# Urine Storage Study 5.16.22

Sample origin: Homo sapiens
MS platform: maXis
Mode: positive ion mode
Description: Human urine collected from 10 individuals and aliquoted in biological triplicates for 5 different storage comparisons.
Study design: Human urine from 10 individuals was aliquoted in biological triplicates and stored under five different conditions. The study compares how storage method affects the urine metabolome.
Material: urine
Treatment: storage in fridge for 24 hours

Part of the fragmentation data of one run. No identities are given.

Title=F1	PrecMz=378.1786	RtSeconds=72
  Ion m/z Abundance
===================
 105.0369         8
 114.0665       100
 115.0684         5
 197.1301         6
 202.0471        50
 268.1551        21
END

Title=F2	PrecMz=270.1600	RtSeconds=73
  Ion m/z Abundance
===================
  98.0965         5
 107.0500         5
 116.1074         5
 117.0699         6
 119.0489         7
 137.0595         8
 145.0649       100
 146.0676        10
 163.0504        15
 165.0548        31
 191.0705        42
 192.0750         5
 226.1076        11
 268.1552        34
END

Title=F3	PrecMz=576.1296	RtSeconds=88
  Ion m/z Abundance
===================
 174.0245        11
 192.0324        24
 210.0433        49
 218.0119        16
 228.0538        29
 236.0228        43
 254.0335       100
 255.0409        11
 272.0461        26
 287.0980        16
 309.0828        15
 309.1464        11
 327.0999        22
 328.1035         7
 345.1136        18
 353.0829         8
 371.0927        10
 383.0880         6
 397.0716        43
 398.0738         7
 415.0818        90
 416.0855        19
END

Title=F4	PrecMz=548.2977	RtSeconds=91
  Ion m/z Abundance
===================
 270.0743         8
 284.1869        42
 285.1901         7
 287.1012       100
 288.1044        10
END

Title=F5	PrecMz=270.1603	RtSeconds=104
  Ion m/z Abundance
===================
  74.0606         4
  91.0536         5
 107.0491         4
 116.1069         6
 117.0692         4
 119.0493         4
 133.0648         4
 137.0600         8
 145.0651       100
 146.0681        13
 163.0505        11
 163.0749         5
 165.0547        25
 191.0704        45
 192.0750         6
 226.1082        12
 268.1549        36
END

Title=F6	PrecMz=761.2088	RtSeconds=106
  Ion m/z Abundance
===================
 232.9882        11
 268.1534         5
 270.0708         4
 284.1864         9
 287.1005       100
 288.1036        16
 309.0847        13
 310.0877         4
 553.1830         7
END

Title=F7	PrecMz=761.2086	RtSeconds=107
  Ion m/z Abundance
===================
 232.9837        10
 268.1525         5
 284.1878        23
 285.1860         7
 287.1015       100
 288.1034        26
 309.0845        21
 553.1887         5
 554.1931         5
END

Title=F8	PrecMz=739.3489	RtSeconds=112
  Ion m/z Abundance
===================
 268.1556        57
 269.1596         9
 284.1868       100
 285.1895        21
END

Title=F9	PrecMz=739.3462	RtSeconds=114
  Ion m/z Abundance
===================
 268.1551        54
 269.1582         9
 284.1861       100
 285.1889        11
END

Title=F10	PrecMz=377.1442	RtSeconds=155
  Ion m/z Abundance
===================
 141.0165         3
 149.0955         2
 167.1054         2
 172.0874         9
 216.0760         4
 243.0884        45
 244.0916         6
 261.1334         4
 319.1368        52
 320.1440         8
 377.1424       100
END

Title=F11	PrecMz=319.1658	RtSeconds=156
  Ion m/z Abundance
===================
  85.0290        24
 130.0645       100
 131.0696        19
 144.1019         9
 168.0464         4
 176.0719        10
 213.0688         5
 260.0931         4
 319.1645        19
END

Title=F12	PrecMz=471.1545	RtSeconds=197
  Ion m/z Abundance
===================
 165.0918        12
 196.0755         8
 208.0742         8
 222.0790         4
 223.0867       100
 224.0888        14
 251.0923        19
 327.1252         5
 363.1014         6
END

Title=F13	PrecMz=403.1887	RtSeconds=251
  Ion m/z Abundance
===================
 258.0315        20
 286.0268       100
 318.0537        20
END

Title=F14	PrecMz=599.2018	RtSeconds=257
  Ion m/z Abundance
===================
 165.0910         6
 171.0671         9
 207.0921       100
 208.0966        16
 235.0964        12
 341.1685         5
 377.1526         9
 597.3558         5
END

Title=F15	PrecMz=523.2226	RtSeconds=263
  Ion m/z Abundance
===================
 192.0797        10
 193.0875         8
 207.0920        67
 208.1132         9
 210.0898        12
 233.1078        40
 234.1143        16
 235.1036         7
 247.1241        17
 248.1280        14
 249.1395        48
 250.1439         6
 289.2144         7
 291.1485        27
 292.1531         6
 297.2234         5
 319.1554       100
 320.1565        20
 461.1880        12
 462.1923         6
 463.1823         8
 465.2520         6
END

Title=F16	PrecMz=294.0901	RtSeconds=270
  Ion m/z Abundance
===================
 129.0687         6
 140.0517         8
 149.0155        48
 150.0213         5
 151.0123        10
 156.0455         6
 156.0827         8
 167.0766         6
 177.0132        10
 184.0743         9
 185.0832         9
 192.0527         7
 192.0823         7
 194.0287         5
 220.0530       100
 221.0563         8
 222.0519        23
 248.0476        14
END

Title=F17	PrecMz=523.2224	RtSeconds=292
  Ion m/z Abundance
===================
 178.0782        16
 191.0732        16
 192.0815        35
 193.0863        11
 207.0917        65
 208.0941        14
 233.1080       100
 234.1114        21
 235.0987        87
 236.1024        12
 247.1233        20
 249.1384        17
 291.1497        65
 292.1530        16
 319.1558        64
 320.1586        13
 364.1357        14
 377.1313         8
 401.1540         7
 419.1608         8
 461.1874        10
 477.2070        10
END

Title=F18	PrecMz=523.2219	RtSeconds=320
  Ion m/z Abundance
===================
 178.0779        15
 191.0739        18
 192.0804        27
 193.0856         9
 207.0921        84
 208.0963        12
 233.1079       100
 234.1116        20
 235.0986        90
 236.1017        13
 249.1388        15
 291.1496        35
 292.1528         9
 319.1559        41
 320.1589         9
 329.0707         9
 339.1612        12
 359.1175        13
 360.1257         9
 375.1398        12
 401.1539        25
 403.1476        10
END

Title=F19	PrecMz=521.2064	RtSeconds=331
  Ion m/z Abundance
===================
 180.0824         5
 190.0661         5
 192.0812        24
 193.0883        10
 194.0974         5
 206.0914         7
 207.0917       100
 208.1088        21
 209.1061         9
 210.0920        18
 232.0992         8
 233.1083        52
 234.1129        18
 235.0981         5
 247.1221        30
 248.1302        29
 249.1385        51
 250.1420        10
 291.1493        31
 292.1545         6
 319.1563        67
 320.1593        14
END

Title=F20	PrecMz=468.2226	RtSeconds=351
  Ion m/z Abundance
===================
  83.0840         5
 113.0247         8
 136.0395       100
 137.0411        13
 141.0203        16
 142.0207         4
 154.0501        65
 155.0548         8
 159.0292         8
 214.0492         7
 330.0862         6
END

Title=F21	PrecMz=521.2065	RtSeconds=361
  Ion m/z Abundance
===================
 178.0778         5
 180.0815         5
 191.0730        18
 192.0817        24
 193.0845         7
 194.0948         7
 206.0930         4
 207.0926        77
 208.0944        15
 210.0916         6
 233.1075       100
 234.1094        17
 235.0988        86
 236.1017        14
 249.1391        11
 319.1557        50
 320.1595        12
END

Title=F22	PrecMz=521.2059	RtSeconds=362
  Ion m/z Abundance
===================
  98.0604         5
 178.0770         6
 179.0819         8
 180.0835         7
 191.0749        23
 192.0795        26
 193.0846         6
 205.1010         5
 206.0977         5
 207.0923        86
 208.0959        16
 233.1081       100
 234.1104        22
 235.0979        86
 236.1013         8
 249.1404         8
 319.1554        30
 320.1574        13
END

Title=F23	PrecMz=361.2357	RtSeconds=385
  Ion m/z Abundance
===================
 163.0770         5
 249.1077        12
 361.2375       100
END

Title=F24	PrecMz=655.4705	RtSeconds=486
  Ion m/z Abundance
===================
 337.0220         7
 393.0871        15
 525.1805        20
 526.1862         6
 581.2426       100
 582.2466        35
 583.2444         6
 637.3069        84
 638.3070        35
 639.3126        12
END

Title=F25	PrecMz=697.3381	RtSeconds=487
  Ion m/z Abundance
===================
 337.0232         8
 393.0866        17
 525.1805        22
 526.1840         5
 581.2432       100
 582.2465        30
 583.2490         6
 637.3060        78
 638.3091        28
 639.3126         5
 659.2881        34
 660.2923         8
END

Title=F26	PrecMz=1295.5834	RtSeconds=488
  Ion m/z Abundance
===================
 581.2474         8
 582.2487         5
 637.3059        18
 638.3113        22
 639.3177        11
 659.2872       100
 660.2948        47
 661.2975         7
 662.2966         4
END

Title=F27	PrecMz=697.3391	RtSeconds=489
  Ion m/z Abundance
===================
 337.0232        10
 337.2739         5
 393.0876        12
 394.0881         4
 469.1110         4
 525.1807        25
 526.1921         6
 581.2435       100
 582.2459        37
 583.2454         4
 637.3063        64
 638.3052        33
 639.3195         9
 659.2884        33
 660.2865        13
END

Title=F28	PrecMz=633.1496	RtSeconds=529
  Ion m/z Abundance
===================
 175.0424         2
 179.1137         3
 223.0651         4
 225.0557         5
 227.0426         2
 285.0106         4
 287.0068         4
 300.0623         2
 355.0737         7
 356.0698         8
 357.0720         9
 358.0677         3
 359.0730         3
 361.0240         5
 633.1487       100
END

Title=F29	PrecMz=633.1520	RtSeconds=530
  Ion m/z Abundance
===================
 123.0410         5
 123.0817         3
 181.0847         3
 193.0851         3
 197.0722         3
 223.0648         8
 225.0433         4
 285.0075         5
 287.0058         5
 299.0626         6
 300.0654         4
 301.0585         5
 355.0738         5
 356.0705         4
 357.0675        18
 358.0659         6
 361.0121         3
 375.0825         4
 529.4677         3
 631.4899         3
 633.1486       100
END

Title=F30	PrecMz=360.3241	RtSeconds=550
  Ion m/z Abundance
===================
 151.0970        32
 360.3224       100
END

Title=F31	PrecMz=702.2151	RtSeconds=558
  Ion m/z Abundance
===================
 149.0458        12
 184.0749        20
 223.0632        50
 224.0668        11
 225.0435        25
 281.0510        18
 285.0114        43
 286.0093        10
 297.0796        13
 299.0611        68
 300.0625        22
 341.0151        13
 355.0707       100
 356.0714        41
 357.0674        22
 359.0293        59
 360.0316        15
 361.0258        13
 371.1005        29
 429.0888        36
 430.0861        11
 445.1215        10
END

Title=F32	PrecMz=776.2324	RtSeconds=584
  Ion m/z Abundance
===================
 167.0564        11
 223.0638        33
 224.0644         7
 225.0439        13
 281.0509        15
 285.0099        29
 299.0622        48
 300.0619         9
 301.0628         7
 341.0185        12
 355.0703       100
 356.0710        38
 357.0684        20
 359.0292        37
 360.0299         8
 371.1019        36
 372.1013        10
 373.0949         7
 429.0898        20
 430.0875         8
 431.0891         7
 445.1209        11
END

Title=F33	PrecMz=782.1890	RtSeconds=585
  Ion m/z Abundance
===================
 123.0436         5
 184.0727         8
 223.0627        10
 225.0470         5
 237.1215         6
 253.1100         7
 281.0538         6
 283.0486         6
 299.0602        13
 301.0562        11
 343.0256         5
 355.0718        10
 356.0736        10
 357.0706        25
 358.0705        15
 359.0643        11
 360.0274        11
 361.0287        14
 361.2291         6
 373.1034         6
 431.0874         5
 782.1899       100
END

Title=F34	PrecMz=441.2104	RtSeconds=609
  Ion m/z Abundance
===================
 121.0652        84
 123.0393        55
 133.0875        61
 137.0934        37
 165.0938        37
 177.0929        66
 181.0811        54
 183.0620        38
 207.0953        41
 209.0768        66
 233.1908       100
 235.1348        52
 237.1092        91
 255.1188        39
 267.1282        55
 271.1506        37
 279.1229        43
 295.1481        57
 311.1459        46
 351.2108        40
 441.2085        50
END

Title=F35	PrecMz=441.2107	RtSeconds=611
  Ion m/z Abundance
===================
  89.0611        61
 121.0643        94
 123.0413        73
 123.0804        35
 133.0847       100
 137.0575        35
 163.0784        48
 165.0869        34
 181.0859        67
 193.0857        54
 193.1231        35
 195.0959        63
 195.1432        36
 197.0752        38
 237.1071        89
 239.1469        33
 253.1116        52
 255.1214        41
 261.1361        35
 267.1224        34
 309.1290        49
 315.1836        82
END

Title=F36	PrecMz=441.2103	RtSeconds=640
  Ion m/z Abundance
===================
  89.0610        64
  93.0704        41
 121.0633        73
 123.0409       100
 133.0874        93
 147.0767        41
 165.0533        41
 165.0911        66
 177.0898        43
 193.0814        40
 197.0766        68
 233.1877        73
 237.1105        68
 239.1481        60
 267.1195        41
 439.2280        42
END

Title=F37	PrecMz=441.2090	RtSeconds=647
  Ion m/z Abundance
===================
  89.0603        48
 121.0651        40
 123.0408       100
 139.0801        29
 181.0903        29
 209.0786        39
 233.1893        73
 237.1098        74
 239.1484        46
 240.1589        28
 253.1026        27
 267.1291        36
 315.1801        66
 439.2423        30
 441.2114        45
END

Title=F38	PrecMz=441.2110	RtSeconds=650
  Ion m/z Abundance
===================
  89.0606        55
  97.0639        29
 121.0640       100
 123.0405        79
 133.0842        45
 137.0566        45
 165.0892        50
 179.0652        46
 179.1066        52
 181.0831        59
 209.0833        34
 221.1163        36
 233.1943        47
 235.1319        31
 237.1049        38
 255.1192        61
 277.2170        75
 295.1462        45
 315.1823        68
 439.2271        34
 439.4985        30
END

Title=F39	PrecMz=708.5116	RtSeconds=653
  Ion m/z Abundance
===================
  95.0843         4
 123.0428         5
 253.1041         5
 383.1419         4
 439.1982        13
 440.2036         8
 495.2646        74
 496.2703        31
 497.2616         4
 551.3291        98
 552.3334        40
 553.3386         8
 607.3241         5
 607.3931        98
 608.3362         5
 608.3939        44
 609.3954        13
 663.4543       100
 664.4573        40
 665.4618        11
 708.5139        25
END

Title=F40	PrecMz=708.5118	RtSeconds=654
  Ion m/z Abundance
===================
 439.2052        14
 495.2661        78
 496.2702        25
 497.2752         5
 551.3294       100
 552.3320        37
 553.3338         7
 607.3915        97
 608.3950        39
 609.3951         8
 663.4548        79
 664.4583        33
 665.4586         8
 708.5139        20
END

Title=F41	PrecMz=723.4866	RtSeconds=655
  Ion m/z Abundance
===================
 439.2035         9
 495.2672        54
 496.2702        15
 551.3286        63
 552.3336        21
 553.3346         4
 607.3920        57
 608.3951        23
 609.3973         4
 663.4539        44
 664.4584        18
 665.4600         4
 685.4361       100
 686.4395        31
END

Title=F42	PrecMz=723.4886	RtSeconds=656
  Ion m/z Abundance
===================
 439.2039         9
 495.2670        54
 496.2684        17
 551.3304        55
 552.3334        22
 607.3929        52
 608.3969        20
 663.4561        36
 664.4576        15
 685.4372       100
 686.4405        35
END

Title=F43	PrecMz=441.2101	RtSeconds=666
  Ion m/z Abundance
===================
 121.0619        42
 123.0418        73
 133.0851       100
 139.0759        31
 181.0844        50
 237.1108        71
 267.1270        34
 279.1227        31
 295.1504        35
 311.1435        52
 315.1795        36
 438.2079        37
 439.2326        52
END

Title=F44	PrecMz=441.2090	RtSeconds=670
  Ion m/z Abundance
===================
  89.0598        59
 121.0654        30
 123.0424       100
 133.0876        52
 137.0565        27
 165.0518        26
 165.0955        46
 193.0824        41
 197.0764        40
 199.0735        39
 209.0809        37
 237.1088        78
 277.2166        50
 441.2083        37
END

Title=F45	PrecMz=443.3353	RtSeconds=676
  Ion m/z Abundance
===================
 121.0642         6
 123.0407         9
 137.0583         4
 165.0894         7
 181.0823         4
 237.1124         8
 255.1184         7
 267.1210         4
 315.1819         7
 441.2515         4
 443.3342       100
END

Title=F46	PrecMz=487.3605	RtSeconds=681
  Ion m/z Abundance
===================
 123.0405         6
 197.0751         9
 209.0784        10
 211.0941         5
 305.1602         5
 360.2086         5
 487.3600       100
END

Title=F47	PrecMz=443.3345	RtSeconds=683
  Ion m/z Abundance
===================
  89.0590         4
 109.1032         4
 121.0634         6
 123.0409        11
 133.0873         4
 147.0818         5
 181.0865         3
 195.0997         5
 197.0767         3
 233.1940         3
 237.1087         7
 255.1267         8
 295.1517         4
 315.1818         8
 443.3362       100
END

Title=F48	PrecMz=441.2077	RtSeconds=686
  Ion m/z Abundance
===================
  86.0972        29
  89.0600        42
 123.0417        82
 133.0856        46
 165.0887        38
 179.1058        33
 181.0878        49
 193.0840        49
 195.0618        29
 197.0775       100
 209.0784        45
 221.1100        29
 233.1899        46
 237.1093        38
 255.1216        33
 439.2207        28
 439.2589        35
 441.2136        33
END

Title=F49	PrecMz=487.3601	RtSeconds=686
  Ion m/z Abundance
===================
 137.0559         5
 209.0845         6
 487.3589       100
END

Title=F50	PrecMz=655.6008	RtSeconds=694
  Ion m/z Abundance
===================
 123.0404         4
 137.0606         5
 181.0825         5
 195.1001         5
 197.0780         4
 209.1199         4
 253.0963         3
 311.1457         3
 459.2834         3
 653.5856         5
 655.6011       100
END

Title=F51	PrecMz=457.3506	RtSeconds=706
  Ion m/z Abundance
===================
 123.0431         7
 137.0583         9
 193.0842         5
 197.0824         8
 211.0996         5
 325.1622         5
 329.1607         5
 457.3524       100
END

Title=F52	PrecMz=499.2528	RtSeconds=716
  Ion m/z Abundance
===================
 123.0426       100
 133.0885        34
 165.0544        24
 179.1013        30
 181.0857        31
 195.0662        27
 197.0803        54
 209.0751        38
 221.1189        37
 237.1082        78
 239.1229        34
 255.1201        25
 293.1369        26
 499.2538        41
END

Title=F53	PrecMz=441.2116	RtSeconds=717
  Ion m/z Abundance
===================
  89.0606        27
 121.0648        56
 123.0436       100
 133.0862        31
 137.0578        50
 181.0830        45
 183.0628        36
 197.0787        26
 209.0781        54
 233.1909        48
 235.1292        40
 237.1092        46
 253.1094        26
 267.1193        43
 277.2175        27
 311.1509        27
 315.1756        26
 439.2435        30
END

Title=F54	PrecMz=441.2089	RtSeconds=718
  Ion m/z Abundance
===================
  89.0614        20
 121.0621        53
 123.0409       100
 133.0875        49
 165.0522        19
 165.0911        28
 179.1008        27
 181.0869        28
 193.0848        21
 197.0759        54
 205.0842        25
 209.0791        22
 223.0960        33
 233.1907        20
 237.1092        47
 251.1269        23
 253.1373        28
 255.1208        19
 267.1272        22
END

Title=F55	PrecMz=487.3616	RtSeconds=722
  Ion m/z Abundance
===================
 123.0399         7
 137.0625         5
 177.1151         4
 193.0847         4
 197.0748         4
 209.0795         5
 239.1275         4
 305.1572         4
 353.1987         4
 487.3618       100
END
